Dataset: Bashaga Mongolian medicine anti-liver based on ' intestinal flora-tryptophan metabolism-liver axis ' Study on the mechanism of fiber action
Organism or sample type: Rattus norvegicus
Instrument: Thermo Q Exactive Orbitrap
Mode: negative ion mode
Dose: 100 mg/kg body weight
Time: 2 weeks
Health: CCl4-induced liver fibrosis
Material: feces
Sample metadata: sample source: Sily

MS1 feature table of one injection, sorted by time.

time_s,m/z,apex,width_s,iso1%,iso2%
450,487.3060,1.4e5,9,-,-
450,607.3307,1.2e5,9,-,-
450,687.4317,8.2e4,17,-,-
450,539.3030,8.2e4,13,-,-
450,476.3461,6.8e4,20,-,-
450,553.3192,6.5e4,26,-,-
450,496.3358,6.4e4,17,-,-
450,195.1382,6.3e4,20,-,-
450,463.3062,5.9e4,17,-,-
450,553.2833,5.8e4,15,-,-
450,567.3895,5.8e4,20,-,-
450,303.1996,4.9e4,9,-,-
450,498.2967,4.4e4,9,-,-
450,184.9013,3.9e4,11,-,-
450,635.4154,3.2e4,13,-,-
452,186.8967,5.1e5,52,-,-
452,635.2263,4.6e5,9,-,-
452,601.2464,4.5e5,9,-,-
452,616.1575,4.2e5,9,33,-
452,213.9159,4.0e5,48,-,-
452,504.3691,3.9e5,9,32,-
452,847.6076,3.4e5,9,55,-
452,149.9119,3.4e5,37,-,-
452,441.3007,2.4e5,11,26,-
452,608.2074,2.4e5,9,-,-
452,212.8839,1.8e5,37,-,-
452,637.2266,1.8e5,9,-,-
452,307.8557,1.5e5,72,-,-
452,293.2484,1.2e5,11,-,-
452,551.3039,9.2e4,26,-,-
452,511.3631,8.7e4,9,-,-
452,601.4676,7.6e4,9,-,-
452,502.3242,6.8e4,11,-,-
452,431.2802,6.8e4,9,-,-
452,209.1175,6.5e4,13,-,-
452,188.8605,5.6e4,33,-,-
452,225.1490,5.2e4,107,-,-
452,196.9256,4.9e4,46,-,-
452,541.3167,4.6e4,13,-,-
452,383.2233,4.5e4,13,-,-
